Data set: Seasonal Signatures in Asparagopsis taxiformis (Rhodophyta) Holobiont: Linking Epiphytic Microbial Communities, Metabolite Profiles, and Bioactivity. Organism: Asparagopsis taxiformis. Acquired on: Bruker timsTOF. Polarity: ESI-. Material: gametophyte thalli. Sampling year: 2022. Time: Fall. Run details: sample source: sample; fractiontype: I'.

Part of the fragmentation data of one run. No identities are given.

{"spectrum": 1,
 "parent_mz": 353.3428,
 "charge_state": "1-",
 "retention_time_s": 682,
 "mz": [353.3413, 307.1940],
 "intensity": [1000, 41]}

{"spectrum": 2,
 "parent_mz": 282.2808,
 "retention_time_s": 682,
 "mz": [282.2767],
 "intensity": [1000]}

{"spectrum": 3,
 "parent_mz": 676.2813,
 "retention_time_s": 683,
 "mz": [283.2849, 617.4769, 285.2903, 284.2849],
 "intensity": [1000, 516, 485, 474]}

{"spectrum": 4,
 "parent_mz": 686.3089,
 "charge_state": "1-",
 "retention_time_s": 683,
 "mz": [641.5720, 312.2912, 353.3319, 456.2877, 456.2682],
 "intensity": [1000, 701, 322, 271, 237]}

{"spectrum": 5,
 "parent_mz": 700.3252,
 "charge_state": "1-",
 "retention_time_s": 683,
 "mz": [641.5763, 312.2911, 496.2854, 476.2802, 642.5784, 516.2870, 313.2928, 652.4219, 126.9055, 654.6021, 456.2667],
 "intensity": [1000, 830, 421, 288, 288, 197, 185, 156, 138, 135, 118]}

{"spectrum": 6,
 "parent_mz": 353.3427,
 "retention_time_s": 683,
 "mz": [353.3440],
 "intensity": [1000]}

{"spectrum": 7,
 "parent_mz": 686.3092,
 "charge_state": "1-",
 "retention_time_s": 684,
 "mz": [641.5737, 312.2938, 642.5753, 549.0879],
 "intensity": [1000, 532, 508, 405]}

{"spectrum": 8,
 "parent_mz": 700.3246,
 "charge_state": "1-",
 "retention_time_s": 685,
 "mz": [312.2916, 641.5736, 313.2957, 516.2714, 642.5726, 476.2780, 313.2723, 547.5160, 305.0039, 516.2908, 354.3427, 497.2801, 367.3572],
 "intensity": [1000, 897, 199, 163, 156, 148, 117, 117, 108, 105, 93, 91, 89]}

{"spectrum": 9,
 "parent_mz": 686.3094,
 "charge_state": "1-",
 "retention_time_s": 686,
 "mz": [641.5752, 312.2915, 617.4734, 516.2839, 313.2962, 642.5811, 314.2989],
 "intensity": [1000, 219, 195, 191, 175, 163, 147]}

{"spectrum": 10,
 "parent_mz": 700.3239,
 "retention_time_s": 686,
 "mz": [312.2929, 641.5743, 476.2750, 516.2910, 642.5742, 313.2960, 517.3047, 496.2852, 541.2690],
 "intensity": [1000, 884, 335, 244, 175, 136, 108, 105, 102]}

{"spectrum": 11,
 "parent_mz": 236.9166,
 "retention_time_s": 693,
 "mz": [218.9064],
 "intensity": [1000]}

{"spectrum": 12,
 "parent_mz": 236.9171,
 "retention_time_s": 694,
 "mz": [216.9109],
 "intensity": [1000]}

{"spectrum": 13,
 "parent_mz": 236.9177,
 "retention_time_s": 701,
 "mz": [216.9110, 218.9049, 218.8618],
 "intensity": [1000, 737, 463]}

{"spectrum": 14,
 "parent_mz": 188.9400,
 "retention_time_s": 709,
 "mz": [126.9050],
 "intensity": [1000]}

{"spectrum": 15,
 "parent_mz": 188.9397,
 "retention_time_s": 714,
 "mz": [126.9052],
 "intensity": [1000]}

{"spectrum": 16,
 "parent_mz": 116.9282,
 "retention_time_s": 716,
 "mz": [116.9283, 100.9265],
 "intensity": [1000, 246]}

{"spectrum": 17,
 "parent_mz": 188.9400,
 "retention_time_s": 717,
 "mz": [126.9053, 188.9374],
 "intensity": [1000, 93]}

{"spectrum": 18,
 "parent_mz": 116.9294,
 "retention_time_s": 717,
 "mz": [116.9295, 100.9262],
 "intensity": [1000, 159]}

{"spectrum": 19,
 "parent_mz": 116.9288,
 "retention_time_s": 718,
 "mz": [116.9289, 100.9280],
 "intensity": [1000, 190]}

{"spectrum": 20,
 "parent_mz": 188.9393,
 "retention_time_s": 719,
 "mz": [126.9053, 188.9398],
 "intensity": [1000, 106]}

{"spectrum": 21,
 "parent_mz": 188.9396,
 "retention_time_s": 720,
 "mz": [126.9049],
 "intensity": [1000]}

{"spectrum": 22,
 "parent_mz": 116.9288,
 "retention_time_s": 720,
 "mz": [116.9296, 100.9270],
 "intensity": [1000, 762]}

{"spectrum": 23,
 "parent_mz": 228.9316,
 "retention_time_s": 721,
 "mz": [188.9404, 206.9516, 122.9692],
 "intensity": [1000, 256, 214]}

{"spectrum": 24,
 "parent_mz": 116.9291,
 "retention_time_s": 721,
 "mz": [100.9266, 116.9296],
 "intensity": [1000, 704]}

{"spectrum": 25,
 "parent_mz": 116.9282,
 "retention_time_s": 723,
 "mz": [116.9289, 100.9273],
 "intensity": [1000, 792]}

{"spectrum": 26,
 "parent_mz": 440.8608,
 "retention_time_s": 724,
 "mz": [334.8975, 294.9015, 400.8672, 334.7002, 343.3849],
 "intensity": [1000, 440, 372, 146, 113]}

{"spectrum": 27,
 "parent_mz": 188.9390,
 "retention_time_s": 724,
 "mz": [126.9057, 188.9398],
 "intensity": [1000, 158]}

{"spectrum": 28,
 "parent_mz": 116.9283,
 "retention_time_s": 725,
 "mz": [116.9284, 100.9237],
 "intensity": [1000, 268]}

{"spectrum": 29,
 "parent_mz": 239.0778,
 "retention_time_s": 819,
 "mz": [221.0670],
 "intensity": [1000]}

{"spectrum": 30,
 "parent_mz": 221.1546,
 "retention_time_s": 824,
 "mz": [182.9230],
 "intensity": [1000]}

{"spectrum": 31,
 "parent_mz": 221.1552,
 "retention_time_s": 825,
 "mz": [221.1565],
 "intensity": [1000]}

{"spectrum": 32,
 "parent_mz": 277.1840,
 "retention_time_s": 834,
 "mz": [277.1862],
 "intensity": [1000]}

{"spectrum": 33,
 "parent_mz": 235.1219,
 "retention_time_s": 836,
 "mz": [207.1380, 177.0926, 235.1208, 191.1092],
 "intensity": [1000, 566, 434, 354]}

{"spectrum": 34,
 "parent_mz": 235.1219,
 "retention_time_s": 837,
 "mz": [177.0922, 217.0832, 221.1031],
 "intensity": [1000, 467, 413]}

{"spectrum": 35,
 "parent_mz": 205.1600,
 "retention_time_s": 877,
 "mz": [205.1600, 204.8988],
 "intensity": [1000, 51]}

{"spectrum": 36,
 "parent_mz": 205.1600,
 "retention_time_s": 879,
 "mz": [205.1601, 189.1258],
 "intensity": [1000, 57]}

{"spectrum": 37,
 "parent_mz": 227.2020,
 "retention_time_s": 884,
 "mz": [227.2034, 188.9390, 122.9686],
 "intensity": [1000, 504, 487]}

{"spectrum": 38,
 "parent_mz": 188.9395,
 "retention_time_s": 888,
 "mz": [126.9050],
 "intensity": [1000]}

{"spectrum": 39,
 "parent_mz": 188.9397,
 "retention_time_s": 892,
 "mz": [126.9053],
 "intensity": [1000]}

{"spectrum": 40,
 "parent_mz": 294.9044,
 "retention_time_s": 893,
 "mz": [188.9393],
 "intensity": [1000]}

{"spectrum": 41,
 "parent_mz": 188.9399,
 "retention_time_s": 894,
 "mz": [126.9057, 188.9414],
 "intensity": [1000, 107]}

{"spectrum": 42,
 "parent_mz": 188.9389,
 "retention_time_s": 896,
 "mz": [126.9051, 188.9413],
 "intensity": [1000, 111]}

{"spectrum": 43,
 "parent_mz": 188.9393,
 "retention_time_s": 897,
 "mz": [126.9054, 188.9407],
 "intensity": [1000, 227]}

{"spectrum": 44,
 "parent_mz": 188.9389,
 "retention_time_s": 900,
 "mz": [126.9054, 188.9400],
 "intensity": [1000, 161]}
